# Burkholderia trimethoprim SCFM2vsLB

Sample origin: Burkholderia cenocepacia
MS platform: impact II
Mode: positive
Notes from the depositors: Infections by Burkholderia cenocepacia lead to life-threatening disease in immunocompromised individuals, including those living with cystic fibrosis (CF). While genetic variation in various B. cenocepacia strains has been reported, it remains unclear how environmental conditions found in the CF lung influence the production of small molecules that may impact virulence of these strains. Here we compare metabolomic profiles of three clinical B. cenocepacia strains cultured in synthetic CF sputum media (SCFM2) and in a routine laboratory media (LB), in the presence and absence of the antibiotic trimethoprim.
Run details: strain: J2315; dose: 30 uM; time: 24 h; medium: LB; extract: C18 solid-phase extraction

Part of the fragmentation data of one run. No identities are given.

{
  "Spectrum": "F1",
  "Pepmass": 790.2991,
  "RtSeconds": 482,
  "mz_values": [70.0653, 155.0815, 199.0251, 229.1545, 230.1581, 261.0074, 302.1498, 790.2964],
  "intensity_values": [125, 253, 59, 999, 132, 317, 38, 512]
}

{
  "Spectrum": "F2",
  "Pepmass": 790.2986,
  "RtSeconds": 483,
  "mz_values": [70.0656, 155.0815, 199.0244, 227.0203, 229.1548, 261.0069, 284.1393, 790.2968],
  "intensity_values": [110, 226, 49, 73, 999, 296, 44, 372]
}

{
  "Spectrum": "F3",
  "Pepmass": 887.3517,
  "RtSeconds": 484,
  "mz_values": [70.0654, 155.0821, 199.0249, 217.1332, 229.1544, 230.1579, 245.1276, 261.0071, 286.1758, 330.0639, 383.2290, 530.2985, 887.3489],
  "intensity_values": [83, 87, 52, 213, 726, 109, 235, 796, 316, 121, 999, 68, 877]
}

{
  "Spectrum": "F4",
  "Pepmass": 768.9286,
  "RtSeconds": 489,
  "mz_values": [70.0655, 183.1486, 211.1449, 227.1035, 229.1546, 245.1133, 344.1816, 583.3234, 611.3549, 710.4238],
  "intensity_values": [165, 62, 98, 49, 115, 999, 102, 93, 47, 170]
}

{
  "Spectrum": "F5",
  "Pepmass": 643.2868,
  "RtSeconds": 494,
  "mz_values": [70.0654, 86.0967, 199.0242, 227.0188, 245.1131, 246.1160, 261.0072, 342.1804, 401.1021, 455.2657, 583.3228, 643.2855],
  "intensity_values": [97, 44, 44, 51, 999, 100, 410, 75, 30, 50, 49, 139]
}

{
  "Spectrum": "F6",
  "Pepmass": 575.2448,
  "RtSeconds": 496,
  "mz_values": [70.0656, 116.0713, 155.0817, 199.0249, 211.9956, 217.1333, 227.0202, 229.1551, 245.1287, 261.0078, 263.0044, 383.2290, 575.2455],
  "intensity_values": [231, 47, 105, 203, 57, 149, 175, 540, 118, 999, 140, 212, 121]
}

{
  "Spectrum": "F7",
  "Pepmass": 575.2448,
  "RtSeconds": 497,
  "mz_values": [70.0657, 120.0810, 155.0816, 199.0253, 217.1332, 229.1549, 245.1290, 261.0076, 286.1771, 383.2304, 575.2437],
  "intensity_values": [289, 48, 93, 170, 132, 497, 108, 999, 100, 181, 126]
}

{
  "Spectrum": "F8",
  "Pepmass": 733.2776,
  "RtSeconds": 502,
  "mz_values": [70.0653, 120.0809, 199.0246, 211.9959, 217.1328, 227.0192, 229.1543, 230.1591, 261.0068, 733.2739],
  "intensity_values": [170, 30, 123, 35, 198, 170, 999, 95, 690, 614]
}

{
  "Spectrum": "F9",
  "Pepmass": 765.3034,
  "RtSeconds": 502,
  "mz_values": [70.0658, 86.0976, 136.0765, 199.0245, 229.1546, 230.1580, 261.0069, 765.3002],
  "intensity_values": [156, 37, 74, 127, 999, 120, 775, 526]
}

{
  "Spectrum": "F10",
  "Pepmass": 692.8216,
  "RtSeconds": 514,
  "mz_values": [70.0653, 120.0810, 199.1074, 227.1020, 229.1544, 245.1217, 261.0070, 263.0036, 344.1812, 455.2637, 491.2850, 583.3248, 692.8206],
  "intensity_values": [165, 47, 173, 259, 411, 66, 658, 91, 999, 83, 115, 108, 394]
}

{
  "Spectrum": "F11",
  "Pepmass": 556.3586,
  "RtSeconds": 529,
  "mz_values": [88.0757, 105.1023, 174.1237, 360.1927, 556.3586],
  "intensity_values": [430, 605, 116, 43, 999]
}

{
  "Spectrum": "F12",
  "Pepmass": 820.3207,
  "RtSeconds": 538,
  "mz_values": [70.0655, 211.1437, 229.1545, 274.0017, 354.0395, 820.3180],
  "intensity_values": [125, 425, 114, 47, 999, 726]
}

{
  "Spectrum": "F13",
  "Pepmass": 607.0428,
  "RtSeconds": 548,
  "mz_values": [70.0656, 89.1072, 158.1290, 229.1548, 282.9895, 315.0155],
  "intensity_values": [46, 38, 43, 37, 579, 999]
}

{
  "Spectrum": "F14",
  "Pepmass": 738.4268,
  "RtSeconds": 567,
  "mz_values": [70.0653, 129.1020, 139.0493, 182.0804, 197.0932, 199.1078, 201.1224, 216.1339, 218.1503, 229.1551, 268.1291, 270.1441, 337.1508, 339.1685, 736.4122, 738.4260],
  "intensity_values": [129, 85, 130, 57, 135, 567, 47, 657, 537, 340, 999, 977, 191, 118, 736, 603]
}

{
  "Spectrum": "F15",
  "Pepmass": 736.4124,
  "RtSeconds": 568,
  "mz_values": [70.0285, 82.0656, 128.0701, 139.0505, 170.0818, 182.0815, 197.0920, 199.1076, 216.1340, 229.1550, 250.1178, 268.1292, 270.1443, 320.1244, 337.1514, 736.4118],
  "intensity_values": [36, 37, 61, 94, 42, 59, 103, 425, 593, 42, 49, 999, 139, 56, 166, 707]
}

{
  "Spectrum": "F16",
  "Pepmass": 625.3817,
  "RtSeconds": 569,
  "mz_values": [105.1022, 139.0506, 156.1128, 174.1232, 226.1176, 625.3800],
  "intensity_values": [852, 110, 114, 426, 29, 999]
}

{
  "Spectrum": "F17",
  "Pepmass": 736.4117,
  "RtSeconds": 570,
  "mz_values": [70.0290, 139.0497, 197.0917, 199.1076, 216.1344, 229.1538, 268.1289, 337.1503, 734.3964, 736.4106],
  "intensity_values": [55, 121, 124, 449, 552, 68, 999, 139, 44, 760]
}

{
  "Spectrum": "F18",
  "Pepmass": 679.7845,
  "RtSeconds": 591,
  "mz_values": [70.0653, 183.1492, 213.0871, 230.1134, 330.0649, 337.2231, 493.1289, 521.1237, 679.7835],
  "intensity_values": [127, 37, 54, 999, 61, 34, 86, 59, 111]
}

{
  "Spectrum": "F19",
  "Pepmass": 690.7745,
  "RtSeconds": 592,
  "mz_values": [70.0654, 230.1127, 330.0644, 394.0590, 493.1282, 633.7521, 682.2571, 690.7727],
  "intensity_values": [51, 184, 160, 53, 354, 25, 62, 999]
}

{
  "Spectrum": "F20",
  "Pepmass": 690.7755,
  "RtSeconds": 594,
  "mz_values": [70.0651, 230.1131, 252.0938, 330.0658, 394.0600, 493.1281, 682.2585, 690.7738],
  "intensity_values": [50, 193, 22, 114, 41, 282, 67, 999]
}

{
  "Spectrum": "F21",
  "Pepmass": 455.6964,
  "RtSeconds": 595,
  "mz_values": [70.0652, 130.0498, 147.0762, 227.1025, 244.1288, 330.0650, 344.0810, 358.0600, 443.1491, 454.1761, 455.6967],
  "intensity_values": [419, 102, 211, 112, 999, 579, 124, 70, 324, 53, 45]
}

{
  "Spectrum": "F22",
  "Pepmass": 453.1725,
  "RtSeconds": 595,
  "mz_values": [70.0651, 72.0802, 130.0493, 147.0761, 244.1288, 281.0999, 330.0647, 344.0811, 358.0601, 443.1488, 453.1719],
  "intensity_values": [396, 40, 97, 232, 999, 167, 703, 141, 63, 285, 739]
}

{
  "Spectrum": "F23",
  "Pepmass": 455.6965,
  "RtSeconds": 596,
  "mz_values": [70.0650, 130.0496, 147.0762, 227.1028, 244.1288, 330.0645, 344.0804, 358.0595, 443.1489, 454.1762, 455.6969],
  "intensity_values": [433, 100, 196, 93, 999, 628, 111, 65, 362, 37, 63]
}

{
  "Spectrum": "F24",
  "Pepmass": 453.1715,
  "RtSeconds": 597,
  "mz_values": [70.0653, 84.0446, 130.0499, 147.0761, 195.0631, 227.1025, 244.1285, 281.0986, 330.0648, 344.0809, 358.0592, 443.1492, 453.1721],
  "intensity_values": [430, 34, 100, 190, 64, 124, 999, 109, 697, 136, 71, 276, 460]
}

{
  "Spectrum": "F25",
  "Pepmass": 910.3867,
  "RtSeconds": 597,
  "mz_values": [147.0762, 244.1286, 330.0645, 344.0809, 358.0593, 440.2490, 443.1487, 471.1441, 568.1973, 639.2691, 667.2656, 910.3862],
  "intensity_values": [54, 679, 697, 76, 85, 51, 965, 412, 63, 44, 175, 999]
}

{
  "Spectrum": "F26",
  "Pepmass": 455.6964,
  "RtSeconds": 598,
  "mz_values": [70.0652, 130.0498, 147.0760, 227.1022, 244.1286, 330.0646, 344.0809, 358.0596, 443.1483, 454.1762, 455.6971],
  "intensity_values": [448, 85, 215, 108, 999, 611, 101, 61, 349, 38, 55]
}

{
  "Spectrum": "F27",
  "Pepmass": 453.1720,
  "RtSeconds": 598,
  "mz_values": [70.0651, 147.0764, 244.1287, 281.0999, 330.0650, 344.0811, 358.0583, 443.1490, 453.1726],
  "intensity_values": [426, 203, 999, 145, 671, 137, 46, 240, 556]
}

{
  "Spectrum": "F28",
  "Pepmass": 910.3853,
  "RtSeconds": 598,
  "mz_values": [147.0761, 229.1534, 244.1285, 330.0647, 344.0800, 358.0589, 443.1487, 471.1432, 568.1954, 639.2709, 667.2650, 910.3859],
  "intensity_values": [52, 32, 611, 661, 77, 68, 882, 347, 62, 43, 156, 999]
}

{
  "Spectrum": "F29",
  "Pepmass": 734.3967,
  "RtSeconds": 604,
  "mz_values": [70.0288, 82.0648, 139.0498, 145.0969, 197.0916, 214.1178, 266.1130, 388.2456, 734.3952],
  "intensity_values": [181, 44, 596, 743, 372, 417, 159, 44, 999]
}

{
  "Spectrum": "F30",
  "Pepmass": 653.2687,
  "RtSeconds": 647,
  "mz_values": [245.1124, 330.0643, 358.0590, 429.1327, 457.1287, 588.7509, 653.2683],
  "intensity_values": [56, 302, 102, 670, 46, 23, 999]
}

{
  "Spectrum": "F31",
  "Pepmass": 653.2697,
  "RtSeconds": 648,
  "mz_values": [245.1138, 330.0642, 358.0602, 429.1336, 457.1274, 653.2696],
  "intensity_values": [40, 295, 77, 601, 48, 999]
}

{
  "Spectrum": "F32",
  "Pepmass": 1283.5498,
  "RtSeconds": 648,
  "mz_values": [330.0651, 342.1799, 373.1711, 429.1332, 455.2667, 457.1283, 583.3241, 798.3023, 827.4299, 911.3876, 1039.4458, 1283.5514],
  "intensity_values": [101, 32, 18, 121, 82, 255, 210, 24, 347, 58, 137, 999]
}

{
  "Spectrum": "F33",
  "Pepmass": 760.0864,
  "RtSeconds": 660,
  "mz_values": [466.1306, 499.1097, 503.0865, 513.0693, 529.1041, 561.0768, 618.0920, 760.0879],
  "intensity_values": [67, 220, 138, 40, 188, 168, 96, 999]
}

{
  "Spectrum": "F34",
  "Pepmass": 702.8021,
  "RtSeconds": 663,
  "mz_values": [330.0642, 332.0626, 429.1330, 457.1276, 653.7724, 702.8033],
  "intensity_values": [151, 27, 517, 60, 43, 999]
}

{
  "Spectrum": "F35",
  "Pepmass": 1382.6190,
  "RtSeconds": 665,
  "mz_values": [330.0647, 429.1328, 455.2641, 457.1280, 472.2384, 554.1810, 583.3238, 798.3010, 911.3862, 926.4979, 928.5010, 1039.4454, 1382.6198],
  "intensity_values": [54, 62, 51, 166, 38, 24, 168, 37, 62, 300, 36, 205, 999]
}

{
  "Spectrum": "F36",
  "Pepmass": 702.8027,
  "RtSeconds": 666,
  "mz_values": [330.0642, 344.1812, 358.0600, 429.1332, 457.1286, 653.2687, 702.8036],
  "intensity_values": [195, 42, 72, 719, 88, 52, 999]
}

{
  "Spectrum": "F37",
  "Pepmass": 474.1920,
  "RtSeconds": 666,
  "mz_values": [72.0802, 86.0974, 330.0647, 429.1343, 474.1928],
  "intensity_values": [205, 33, 224, 148, 999]
}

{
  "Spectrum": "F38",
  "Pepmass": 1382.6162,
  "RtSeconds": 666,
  "mz_values": [330.0646, 344.1807, 429.1332, 454.2295, 455.2650, 457.1285, 472.2407, 554.1826, 583.3240, 798.3029, 911.3858, 926.4991, 1039.4451, 1382.6205],
  "intensity_values": [41, 19, 65, 11, 54, 173, 41, 19, 175, 37, 66, 296, 193, 999]
}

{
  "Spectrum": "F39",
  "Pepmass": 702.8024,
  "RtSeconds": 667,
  "mz_values": [330.0646, 358.0597, 429.1330, 457.1285, 563.5042, 653.2680, 702.8030],
  "intensity_values": [185, 69, 674, 76, 21, 42, 999]
}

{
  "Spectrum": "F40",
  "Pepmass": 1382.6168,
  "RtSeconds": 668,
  "mz_values": [330.0653, 429.1336, 457.1288, 472.2388, 583.3246, 911.3884, 926.4974, 1039.4453, 1382.6205],
  "intensity_values": [41, 56, 138, 25, 111, 43, 219, 165, 999]
}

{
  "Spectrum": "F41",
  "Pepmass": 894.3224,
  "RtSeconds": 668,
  "mz_values": [116.0706, 233.1281, 261.1235, 279.1341, 344.0809, 378.0652, 406.0601, 491.1495, 519.1444, 894.3242],
  "intensity_values": [31, 194, 153, 68, 128, 316, 253, 999, 157, 859]
}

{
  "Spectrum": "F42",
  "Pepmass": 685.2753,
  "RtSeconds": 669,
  "mz_values": [70.0652, 215.1376, 330.0648, 344.0810, 358.0604, 443.1488, 685.2756],
  "intensity_values": [54, 58, 787, 373, 245, 892, 999]
}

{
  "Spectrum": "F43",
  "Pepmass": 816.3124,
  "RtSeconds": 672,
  "mz_values": [70.0649, 263.1383, 330.0643, 358.0596, 360.1909, 429.1330, 816.3118],
  "intensity_values": [54, 605, 483, 138, 510, 999, 902]
}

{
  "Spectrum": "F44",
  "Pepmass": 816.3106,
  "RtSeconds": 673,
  "mz_values": [70.0647, 126.0542, 263.1384, 330.0642, 358.0600, 360.1911, 429.1331, 816.3107],
  "intensity_values": [83, 46, 651, 543, 132, 552, 999, 858]
}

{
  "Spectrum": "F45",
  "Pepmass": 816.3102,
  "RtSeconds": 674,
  "mz_values": [70.0649, 126.0541, 195.1125, 263.1385, 330.0644, 358.0597, 360.1909, 429.1331, 457.1277, 816.3118],
  "intensity_values": [71, 41, 39, 648, 483, 131, 520, 999, 90, 632]
}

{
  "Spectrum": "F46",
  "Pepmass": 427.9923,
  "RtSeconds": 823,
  "mz_values": [199.0242, 211.9954, 214.0098, 227.0187, 245.9830, 261.0066],
  "intensity_values": [290, 163, 43, 203, 138, 999]
}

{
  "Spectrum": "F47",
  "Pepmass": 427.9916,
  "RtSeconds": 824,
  "mz_values": [171.0288, 199.0240, 211.9956, 214.0105, 227.0186, 245.9832, 261.0064],
  "intensity_values": [43, 395, 233, 50, 267, 152, 999]
}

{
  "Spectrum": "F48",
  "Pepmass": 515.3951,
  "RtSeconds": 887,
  "mz_values": [81.0701, 85.1010, 112.0281, 131.0016, 231.1429, 295.1938, 313.2050, 350.2575, 387.2416, 515.3965],
  "intensity_values": [33, 67, 324, 144, 503, 187, 137, 999, 209, 431]
}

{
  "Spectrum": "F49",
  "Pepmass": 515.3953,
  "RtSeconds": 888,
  "mz_values": [81.0702, 85.1012, 112.0278, 131.0013, 231.1425, 240.1478, 295.1933, 313.2050, 331.2151, 350.2568, 387.2408, 515.3952],
  "intensity_values": [31, 67, 278, 139, 410, 47, 174, 135, 71, 999, 189, 360]
}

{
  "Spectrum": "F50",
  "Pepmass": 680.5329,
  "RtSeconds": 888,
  "mz_values": [231.1426, 350.2576, 353.2659, 354.2694, 515.3954],
  "intensity_values": [74, 446, 999, 163, 189]
}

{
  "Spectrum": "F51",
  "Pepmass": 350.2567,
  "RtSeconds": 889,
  "mz_values": [85.1009, 112.0279, 131.0015, 295.1943, 313.2051, 350.2573],
  "intensity_values": [56, 171, 512, 292, 266, 999]
}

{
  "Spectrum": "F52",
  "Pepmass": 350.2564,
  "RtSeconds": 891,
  "mz_values": [112.0276, 131.0016, 223.0484, 295.1949, 313.2039, 350.2572],
  "intensity_values": [219, 626, 169, 423, 287, 999]
}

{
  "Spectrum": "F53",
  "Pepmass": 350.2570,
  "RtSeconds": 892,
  "mz_values": [131.0010, 231.1427, 295.1943, 350.2567],
  "intensity_values": [447, 152, 325, 999]
}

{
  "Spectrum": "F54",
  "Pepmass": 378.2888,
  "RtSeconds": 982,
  "mz_values": [131.0019, 323.2260, 341.2367, 378.2886],
  "intensity_values": [387, 231, 170, 999]
}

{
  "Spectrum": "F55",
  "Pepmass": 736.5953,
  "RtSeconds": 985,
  "mz_values": [378.2884, 381.2970, 557.4415, 557.9437],
  "intensity_values": [228, 999, 133, 92]
}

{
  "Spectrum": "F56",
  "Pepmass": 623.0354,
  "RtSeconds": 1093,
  "mz_values": [147.1171, 223.0513, 241.0626, 279.1136, 335.1790, 453.1215, 475.9944, 509.1846, 540.0063, 565.2486],
  "intensity_values": [65, 999, 147, 413, 115, 148, 86, 171, 184, 240]
}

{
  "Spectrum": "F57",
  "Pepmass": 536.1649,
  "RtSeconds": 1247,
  "mz_values": [73.0467, 147.0653, 149.0442, 207.0311, 221.0842, 225.0421, 281.0502, 299.0611, 326.9652, 341.0163, 344.9757, 359.0276, 415.0362, 503.1054, 519.1372, 536.1636],
  "intensity_values": [324, 538, 444, 84, 140, 96, 999, 756, 137, 54, 112, 53, 78, 279, 193, 196]
}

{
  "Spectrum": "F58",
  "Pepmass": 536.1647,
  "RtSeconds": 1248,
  "mz_values": [73.0469, 147.0653, 149.0448, 207.0317, 221.0835, 223.0646, 225.0431, 265.0197, 281.0510, 299.0615, 326.9655, 344.9769, 359.0288, 415.0365, 503.1075, 519.1392, 536.1651],
  "intensity_values": [309, 561, 438, 85, 138, 68, 102, 63, 999, 682, 154, 134, 40, 83, 239, 193, 172]
}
